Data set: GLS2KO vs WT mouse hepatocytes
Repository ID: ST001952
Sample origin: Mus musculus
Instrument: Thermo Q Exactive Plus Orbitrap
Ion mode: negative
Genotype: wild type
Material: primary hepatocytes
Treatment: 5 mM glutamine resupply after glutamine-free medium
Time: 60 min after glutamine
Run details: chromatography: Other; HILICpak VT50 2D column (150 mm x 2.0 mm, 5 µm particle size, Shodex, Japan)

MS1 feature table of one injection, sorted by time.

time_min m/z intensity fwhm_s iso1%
6.22 732.8647 7.1e4 6 27
6.22 944.8176 4.1e4 4 -
6.23 698.8720 6.6e4 4 -
6.23 171.0280 5.2e4 17 -
6.23 868.8427 5.0e4 12 -
6.23 936.8286 3.7e4 13 57
6.25 894.8488 1.7e5 13 -
6.25 522.9158 9.4e4 15 -
6.25 84.9910 7.9e4 16 -
6.25 113.0252 7.3e4 10 -
6.25 112.9472 6.0e4 10 -
6.25 902.8352 4.7e4 10 -
6.26 590.9045 7.8e4 14 14
6.26 182.9778 6.9e4 16 -
6.26 113.0031 5.5e4 7 -
6.26 113.5718 4.9e4 9 -
6.30 69.0096 8.6e4 20 -
6.30 113.5711 8.5e4 10 -
6.30 112.4047 8.1e4 7 -
6.30 861.8587 8.0e4 13 26
6.30 248.5601 5.8e4 3 -
6.30 180.7251 3.8e4 3 -
6.30 316.3729 3.7e4 5 -
6.32 929.3436 6.6e4 12 -
6.35 827.3618 9.1e4 13 52
6.36 690.8848 2.5e5 13 15
6.36 386.9409 1.2e5 14 14
6.36 759.3750 1.1e5 12 -
6.36 793.3686 1.0e5 13 133
6.36 861.3575 6.8e4 13 -
6.36 691.3866 6.2e4 12 60
6.36 895.3507 6.0e4 13 62
6.36 657.3909 4.5e4 11 -
6.36 112.9606 4.0e4 4 -
6.38 725.3799 1.0e5 13 136
6.39 113.0248 6.1e4 10 -
6.39 249.3628 5.3e4 6 -
6.39 317.5256 3.8e4 15 -
6.39 248.5590 3.7e4 4 -
6.41 112.9691 1.1e5 5 -
6.41 113.0028 6.8e4 3 -
6.41 112.4051 5.2e4 10 -
6.42 509.0425 2.3e5 3 -
6.42 577.0311 1.4e5 3 13
6.42 645.0201 1.1e5 3 -
6.42 327.9708 9.2e4 4 -
6.42 713.0088 8.5e4 3 -
6.42 780.9978 7.2e4 3 -
6.42 259.9829 7.0e4 3 -
6.42 380.7154 6.9e4 6 -
6.42 395.9588 6.3e4 4 -
6.42 463.9463 5.1e4 3 -
6.42 848.9871 4.8e4 3 -
6.43 112.8634 2.3e5 4 -
6.43 431.0264 1.7e5 3 -
6.43 113.0027 8.7e4 6 -
6.43 112.9470 5.3e4 3 -
6.45 363.0389 2.4e5 3 -
6.45 172.9417 1.7e5 4 -
6.45 356.8473 1.6e5 3 -
6.45 290.8564 1.4e5 3 -
6.45 354.8502 1.3e5 3 -
6.45 346.8183 1.2e5 3 -
6.45 344.8213 1.2e5 3 -
6.45 420.9976 8.8e4 3 -
6.45 412.8091 7.7e4 3 -
6.45 300.8852 7.4e4 3 -
6.45 232.8977 6.7e4 3 -
6.45 187.1094 4.4e4 4 -
6.45 422.9945 4.3e4 3 -
6.46 528.8826 1.3e5 4 -
6.46 126.9253 1.1e5 5 -
6.46 239.9253 6.5e4 6 -
6.46 297.8841 6.3e4 5 -
6.46 646.8002 6.1e4 3 -
6.46 126.8587 5.8e4 3 -
6.46 130.0512 5.2e4 39 -
6.46 644.8031 5.1e4 3 -
6.46 299.8810 5.1e4 5 -
6.46 92.9153 5.0e4 3 -
6.46 92.9403 4.7e4 4 -
6.46 584.8453 4.1e4 3 -
6.46 355.8433 4.0e4 5 -
6.48 410.9688 2.4e5 5 10
6.48 126.7600 2.0e5 7 -
6.48 144.0306 1.9e5 4 -
6.48 127.0522 1.8e5 3 -
6.48 470.9247 1.8e5 5 10
6.48 497.1733 1.7e5 6 -
6.48 468.9275 1.3e5 4 -
6.48 183.9636 1.3e5 7 -
6.48 475.1919 1.2e5 3 -
6.48 126.0200 1.1e5 4 -
6.48 586.8424 9.0e4 4 -
6.48 132.8682 7.4e4 32 -
6.48 526.8858 7.3e4 5 -
6.48 530.8798 7.1e4 4 -
6.48 362.1075 6.8e4 4 -
6.48 238.0890 6.4e4 6 -
6.48 238.0918 5.9e4 5 -
6.48 126.9520 5.9e4 13 -
6.48 357.0039 5.0e4 4 -
6.48 241.9223 5.0e4 6 -
6.48 588.8397 5.0e4 4 -
6.48 704.7603 4.7e4 3 -
6.48 74.0250 4.7e4 11 -
6.48 384.0894 4.5e4 5 -
6.48 94.9380 4.2e4 3 -
6.48 721.6136 3.9e4 7 -
6.49 92.8366 2.1e5 7 -
6.49 92.9409 6.0e4 4 -
6.49 127.6021 4.5e4 7 -
6.49 215.0335 4.2e4 9 -
6.49 126.9264 4.1e4 6 -
6.49 236.7190 4.0e4 6 -
6.49 94.9121 4.0e4 9 -
6.49 93.3648 3.6e4 11 -
6.51 127.0513 2.6e5 9 -
6.51 93.0198 2.5e5 6 -
6.51 95.0198 1.7e5 6 -
6.51 94.8306 1.5e5 7 -
6.51 92.9157 6.9e4 8 -
6.51 103.0638 5.4e4 6 -
6.51 94.9125 4.4e4 9 -
6.51 237.4648 4.2e4 7 -
6.52 92.8373 1.1e5 4 -
6.52 94.8314 7.7e4 4 -
6.52 92.9408 5.4e4 4 -
6.52 110.8993 5.2e4 16 -
6.52 94.9383 4.2e4 13 -
6.52 92.8989 3.7e4 20 -
6.54 122.9761 2.5e5 6 -
6.57 92.9410 6.4e4 12 -
6.57 126.8844 5.8e4 3 -
6.57 626.5420 3.7e4 10 -
6.58 448.6695 1.3e5 30 -
6.58 156.8782 8.9e4 29 -
6.58 798.4235 8.9e4 28 -
6.58 740.4635 5.8e4 29 -
6.58 823.4088 4.3e4 10 -
6.59 676.5145 1.8e5 31 -
6.59 440.6814 1.7e5 31 -
6.59 564.5880 1.7e5 30 -
6.59 680.5085 1.5e5 31 29
6.59 736.4693 1.5e5 31 -
6.59 796.4266 1.4e5 31 -
6.59 648.5321 1.4e5 23 -
6.59 332.7519 1.2e5 29 -
6.59 498.6397 1.1e5 30 19
6.59 674.5176 9.9e4 30 -
6.59 390.7109 9.6e4 30 -
6.59 646.5352 5.7e4 28 -
6.59 508.6250 5.4e4 30 -
6.59 284.7757 3.7e4 14 -
6.61 214.8371 1.7e5 29 -
6.61 174.0776 1.5e5 37 -
6.61 108.9022 6.6e4 24 -
6.61 566.5851 6.4e4 30 -
6.61 912.3445 4.4e4 29 -
6.61 160.0484 3.9e4 23 -
6.62 652.5264 3.9e4 6 -
6.67 94.8314 6.8e4 7 -
6.70 274.7927 1.0e5 29 -
6.70 126.9523 7.2e4 4 -
6.70 126.5569 5.0e4 6 32
6.71 95.0197 2.1e5 7 -
6.71 126.7602 1.6e5 5 -
6.71 792.4325 1.3e5 31 -
6.71 591.5704 8.9e4 31 -
6.71 650.5291 8.6e4 26 -
6.71 852.3901 6.3e4 28 -
6.71 503.6323 4.7e4 14 -
6.71 825.4057 4.5e4 19 -
6.71 822.4103 4.4e4 16 -
6.71 856.3834 4.1e4 19 46
6.71 133.0460 4.0e4 17 -
6.71 797.4246 3.8e4 10 -
6.73 501.6355 3.7e4 21 -
6.77 558.5970 2.2e5 32 14
6.77 794.4296 2.0e5 28 29
6.77 616.5572 1.4e5 30 -
6.77 188.0620 1.2e5 36 -
6.77 590.5716 1.1e5 30 -
6.77 677.5133 1.1e5 28 -
6.77 589.5732 1.1e5 27 -
6.77 647.5335 8.6e4 26 -
6.77 707.4910 6.7e4 10 -
6.77 186.8612 6.1e4 32 -
6.77 766.4496 5.7e4 21 -
6.77 790.4351 5.6e4 26 -
6.77 764.4523 4.9e4 28 -
6.77 850.3931 4.5e4 27 -
6.77 800.4202 4.2e4 27 -
6.78 620.5513 2.4e5 31 -
6.78 678.5116 2.0e5 31 46
6.78 102.0563 7.2e4 38 -
6.78 592.5687 7.0e4 26 54
6.78 126.9517 7.0e4 13 -
6.78 706.4919 5.6e4 16 -
6.78 826.4043 3.9e4 14 -
6.78 92.9575 3.8e4 11 -
6.80 506.6279 1.4e5 31 -
6.80 738.4663 1.2e5 25 -
6.80 649.5305 1.1e5 29 -
6.80 195.8113 8.0e4 6 -
6.80 196.8433 6.7e4 25 -
6.80 735.4710 5.9e4 28 -
6.80 199.8055 5.9e4 4 -
6.80 129.0196 5.3e4 27 -
6.80 709.4873 4.9e4 18 -
6.80 651.5274 4.8e4 26 -
6.80 134.8651 4.5e4 23 -
6.80 914.3408 3.8e4 7 -
6.81 117.0197 2.4e5 27 4
6.81 83.0253 1.5e5 12 -
6.81 102.0199 9.1e4 31 -
6.81 102.8502 7.2e4 19 -
6.81 556.6000 6.8e4 31 -
6.81 132.9677 4.1e4 30 -
6.83 146.0463 1.1e5 16 -
6.83 144.0356 1.1e5 34 -
6.83 218.1040 9.4e4 18 8
6.83 103.0637 8.1e4 18 -
6.83 134.8949 6.1e4 22 -
6.83 126.5568 5.3e4 5 -
6.84 135.0302 2.3e5 14 -
6.84 622.5484 1.5e5 31 18
6.84 734.4724 1.3e5 31 -
6.84 619.5529 1.2e5 30 -
6.84 621.5500 8.0e4 27 -
6.84 854.3868 7.0e4 30 38
6.84 127.6022 6.9e4 16 -
6.84 126.2142 6.5e4 8 -
6.84 126.8591 6.4e4 13 -
6.84 765.4507 6.3e4 18 -
6.84 705.4934 6.1e4 9 -
6.84 824.4070 5.9e4 18 -
6.84 675.5163 5.1e4 20 -
6.84 587.5762 4.5e4 11 -
6.84 105.9575 3.9e4 19 -
6.85 156.0670 7.7e4 46 -
6.85 853.3883 4.3e4 17 -
6.88 617.5558 5.9e4 16 -
6.88 104.9613 4.1e4 47 -
6.90 93.0201 1.4e5 3 -
6.90 113.1091 9.4e4 5 -
6.90 95.0201 8.9e4 5 -
6.90 338.7867 8.4e4 22 -
6.90 112.8637 7.8e4 5 -
6.90 454.7043 7.2e4 20 -
6.90 737.4681 7.1e4 25 -
6.90 158.0513 6.7e4 16 -
6.90 103.0642 6.2e4 5 -
6.90 793.4312 4.9e4 23 -
6.90 102.8508 4.8e4 6 -
6.90 732.4755 4.5e4 24 -
6.90 910.3465 4.1e4 16 59
6.91 290.7762 2.4e5 25 -
6.91 98.9671 1.7e5 18 -
6.91 336.7895 1.6e5 19 -
6.91 126.9251 1.1e5 6 -
6.91 222.8688 9.1e4 34 -
6.91 142.0513 8.9e4 41 -
6.91 588.5745 8.2e4 8 -
6.91 190.0591 7.8e4 39 -
6.91 708.4894 7.5e4 6 -
6.91 682.5054 7.4e4 26 -
6.91 396.7457 7.2e4 15 -
6.91 186.0777 6.0e4 24 -
6.91 739.4648 5.5e4 12 -
6.91 767.4478 5.3e4 7 -
6.91 131.0354 4.8e4 30 -
6.91 392.7514 4.7e4 19 -
6.91 704.4951 4.5e4 10 -
6.91 282.8247 4.4e4 18 -
6.91 188.0934 4.3e4 25 -
6.91 92.9406 3.9e4 3 -
6.93 72.9933 1.3e5 17 -
6.93 126.2135 6.1e4 10 -
6.93 452.7073 6.1e4 19 -
6.96 119.0353 2.4e5 28 5
6.96 160.9159 2.4e5 37 -
6.96 184.8642 2.2e5 39 -
6.96 162.9130 1.5e5 42 -
6.96 88.0043 1.3e5 33 -
6.96 334.7925 9.4e4 20 -
6.96 146.0327 8.7e4 35 -
6.96 112.9695 6.6e4 5 -
6.96 145.0510 5.3e4 20 -
6.96 92.9160 4.9e4 8 -
6.96 92.9409 4.2e4 6 -
6.97 144.0670 2.5e5 27 -
6.97 112.8630 1.4e5 8 -
6.99 126.8853 1.3e5 7 -
6.99 229.1200 5.8e4 24 -
6.99 126.5568 5.2e4 13 -
7.00 280.8276 1.9e5 23 -
7.00 200.9554 4.2e4 13 -
7.00 450.7103 3.7e4 11 -
7.00 510.6659 3.7e4 11 -
7.01 126.9254 1.5e5 12 -
7.01 290.8564 1.2e5 18 -
7.01 346.8185 1.1e5 18 -
7.01 127.6027 7.5e4 14 -
7.01 126.9260 7.4e4 12 -
7.01 404.7775 7.3e4 15 -
7.01 126.2140 6.9e4 5 -
7.01 220.9630 6.7e4 16 -
7.01 223.0861 6.5e4 12 -
7.01 173.0096 5.8e4 17 -
7.01 348.8155 5.4e4 19 -
7.01 76.0123 5.2e4 23 -
7.01 406.7745 4.4e4 14 -
7.01 402.7804 4.3e4 16 -
7.01 126.9350 3.8e4 4 -
7.01 460.7393 3.7e4 9 -
7.03 218.9659 1.7e5 15 -
7.03 91.0040 1.3e5 16 -
7.03 158.0826 8.6e4 47 -
7.03 414.8062 8.0e4 15 -
7.03 472.7647 5.4e4 14 -
7.03 462.7360 5.1e4 14 -
7.03 232.8976 4.8e4 19 -
7.03 112.9690 4.5e4 10 -
7.03 150.0331 4.3e4 11 -
7.03 522.6913 3.7e4 11 -
7.04 344.8214 8.7e4 18 -
7.04 464.7332 5.4e4 14 -
7.04 416.8033 3.9e4 16 -
7.06 164.8791 1.2e5 21 -
7.06 125.9006 6.7e4 8 -
7.06 113.0029 5.3e4 13 -
7.06 126.8842 4.3e4 6 -
7.07 123.9025 1.8e5 10 -
7.07 125.8996 5.4e4 9 -
7.07 540.7516 4.0e4 13 -
7.09 160.9159 1.4e5 7 -
7.09 482.7937 6.8e4 12 -
7.09 299.9515 4.6e4 6 -
7.10 356.8473 1.6e5 14 -
7.10 354.8503 1.5e5 17 -
7.10 172.9417 1.4e5 19 -
7.10 355.9391 1.3e5 9 -
7.10 422.8378 1.2e5 13 -
7.10 424.8350 1.1e5 14 -
7.10 550.7803 6.6e4 11 -
7.10 412.8092 6.6e4 17 -
7.10 480.7965 6.3e4 12 -
7.10 254.8180 5.9e4 7 -
7.10 618.7715 4.9e4 9 -
7.10 548.7835 4.4e4 12 -
7.10 358.8445 4.2e4 19 -
7.10 530.7232 4.1e4 12 -
7.10 470.7679 3.8e4 13 -
7.10 484.7904 3.8e4 13 -
7.10 608.7403 3.6e4 10 -
7.12 113.1093 1.2e5 12 -
7.12 490.8253 8.1e4 13 -
7.13 126.7598 1.6e5 19 -
7.13 103.0641 4.9e4 5 -
7.15 113.1086 2.4e5 3 -
7.15 432.8667 2.0e5 18 7
7.15 492.8223 1.0e5 10 -
7.15 560.8109 6.7e4 10 -
7.15 626.8031 6.4e4 12 20
7.15 300.8853 6.0e4 19 -
7.15 113.0032 4.0e4 9 -
7.15 616.7745 3.9e4 10 -
7.16 500.8538 1.5e5 17 7
7.16 558.8140 6.9e4 12 -
7.16 570.8396 6.3e4 16 -
7.16 694.7917 4.4e4 12 34
7.16 686.7603 4.2e4 8 20
7.18 172.9418 1.3e5 10 -
7.18 568.8427 1.2e5 17 -
7.18 636.8317 8.1e4 17 17
7.18 112.9465 4.3e4 18 -
7.21 298.8081 7.3e4 48 -
7.21 84.9910 5.7e4 32 -
7.24 113.0247 4.0e4 13 -
7.25 376.9051 1.7e5 23 6
7.27 444.8925 1.3e5 30 -
7.27 704.8205 6.1e4 17 31
7.28 646.8602 1.5e5 29 11
7.28 840.7985 3.9e4 14 -
7.30 113.1085 2.2e5 4 -
7.30 578.8715 2.2e5 30 11
7.30 127.0513 1.1e5 4 -
7.33 714.8491 1.1e5 32 20
7.34 772.8092 4.3e4 19 -
7.35 250.9653 6.4e4 58 -
7.37 112.9464 4.3e4 16 -
7.42 782.8380 9.0e4 31 -
7.42 521.9148 7.1e4 54 -
7.42 88.0407 6.9e4 23 5
7.42 112.9689 6.6e4 12 -
7.42 113.0023 4.7e4 4 -
7.43 181.9769 7.3e4 59 -
7.43 850.8268 5.4e4 32 -
7.43 196.0233 4.8e4 22 -
